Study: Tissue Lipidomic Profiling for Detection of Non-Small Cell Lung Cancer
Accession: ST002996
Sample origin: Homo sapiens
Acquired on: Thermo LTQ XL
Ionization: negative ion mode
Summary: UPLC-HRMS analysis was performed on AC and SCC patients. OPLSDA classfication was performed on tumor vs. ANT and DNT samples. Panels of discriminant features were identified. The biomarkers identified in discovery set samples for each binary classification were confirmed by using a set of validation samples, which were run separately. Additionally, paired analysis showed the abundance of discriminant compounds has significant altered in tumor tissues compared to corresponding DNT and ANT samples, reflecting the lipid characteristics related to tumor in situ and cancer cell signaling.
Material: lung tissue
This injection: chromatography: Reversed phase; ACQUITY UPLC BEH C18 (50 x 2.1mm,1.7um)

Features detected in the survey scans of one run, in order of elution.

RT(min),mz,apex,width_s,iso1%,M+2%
6.20,759.518,8.9e5,13,-,-
6.22,112.984,1.2e6,21,-,-
6.24,821.531,2.1e6,10,61,-
6.24,133.998,7.9e5,36,-,-
6.26,809.516,9.1e5,20,-,-
6.28,823.547,1.5e6,18,-,-
6.30,835.532,1.2e7,23,44,13
6.31,828.574,2.0e7,32,49,16
6.31,820.548,1.7e6,10,-,-
6.31,761.532,7.1e5,12,-,-
6.39,885.549,7.9e7,23,52,16
6.39,734.497,6.9e5,23,48,-
6.41,749.579,6.2e6,20,46,11
6.41,911.563,1.1e6,21,58,24
6.43,721.501,1.3e7,14,45,12
6.49,738.507,7.8e6,20,48,-
6.51,568.493,1.1e6,15,41,10
6.53,764.519,6.9e6,21,48,15
6.53,145.998,8.3e5,47,-,-
6.56,747.517,3.6e7,27,45,-
6.58,810.565,9.8e6,17,54,-
6.58,760.512,4.9e6,43,45,-
6.60,797.532,4.3e6,23,52,-
6.62,810.528,1.5e7,39,51,-
6.62,761.579,1.1e6,20,47,14
6.64,746.512,9.6e6,22,-,-
6.68,836.580,1.5e6,19,74,-
6.72,790.562,1.4e6,23,52,13
6.74,773.533,2.2e7,42,48,-
6.76,772.526,2.0e6,24,-,-
6.76,840.572,8.3e5,13,55,-
6.80,714.507,8.7e6,23,43,10
6.82,861.548,1.3e7,50,51,16
6.89,740.522,1.1e7,25,45,12
6.89,812.580,8.1e6,20,50,-
6.95,838.595,7.2e6,19,52,15
6.95,786.564,2.8e6,17,51,-
6.95,118.003,1.2e6,68,-,-
7.01,805.557,8.5e5,22,30,-
7.01,145.998,8.1e5,12,-,-
7.09,816.574,2.0e6,18,50,13
7.11,878.590,1.4e6,17,55,-
7.12,854.590,3.4e6,22,54,17
7.14,786.528,1.6e7,51,49,14
7.26,788.580,2.7e6,17,50,11
7.28,814.594,2.0e6,16,45,-
7.30,112.984,7.4e5,5,-,-
7.37,112.984,8.1e5,5,-,-
7.39,722.513,7.5e7,22,46,12
7.41,582.509,4.8e7,11,40,9
7.41,748.527,2.3e7,30,-,-
7.41,599.499,8.8e5,22,46,12
7.43,536.503,1.2e6,11,39,11
7.47,749.531,1.2e7,30,29,-
7.47,888.567,2.0e6,23,26,-
7.51,650.497,4.2e6,18,41,10
7.57,718.537,8.7e5,11,-,-
7.58,778.560,7.1e7,22,46,12
7.58,572.480,1.6e6,22,39,35
7.60,775.548,2.6e7,22,48,13
7.62,124.998,1.1e6,28,-,-
7.62,799.547,7.6e5,18,-,-
7.64,836.543,8.0e6,20,49,-
7.64,744.518,2.0e6,18,43,-
7.64,842.554,1.6e6,15,46,-
7.64,608.525,9.4e5,18,42,-
7.68,812.543,2.7e7,18,50,15
7.68,775.596,3.5e6,31,52,13
7.68,735.518,6.8e5,17,-,-
7.72,804.575,5.2e7,28,50,14
7.72,751.540,9.1e5,40,22,-
7.74,854.590,1.5e7,23,51,16
7.76,698.512,5.2e6,18,44,11
7.76,761.534,2.9e6,14,52,17
7.76,801.563,8.3e5,29,-,-
7.76,800.546,7.5e5,24,-,-
7.78,790.537,1.8e6,22,52,-
7.81,725.531,1.7e6,38,22,-
7.83,913.579,2.0e6,17,52,15
7.83,792.552,1.1e6,32,40,-
7.97,145.998,7.2e5,40,-,-
7.99,838.559,1.5e7,24,51,15
8.08,124.998,1.2e6,30,-,-
8.10,145.998,7.7e5,5,-,-
8.12,830.591,3.8e7,25,50,14
8.14,112.984,1.2e6,42,-,-
8.18,652.512,1.0e6,14,40,9
8.26,792.578,7.5e5,16,53,20
8.26,798.565,7.4e5,14,33,-
8.28,863.564,1.0e7,41,51,16
8.28,736.527,3.1e6,29,-,-
8.28,584.525,2.9e6,24,43,-
8.28,145.998,7.5e5,5,-,-
8.35,737.531,1.4e6,33,-,-
8.35,145.998,6.8e5,5,-,-
8.37,118.003,1.2e6,77,-,-
8.37,840.610,8.6e5,27,56,-
8.37,133.998,8.2e5,24,-,-
8.47,145.998,7.0e5,7,-,-
8.51,792.552,1.3e6,20,41,11
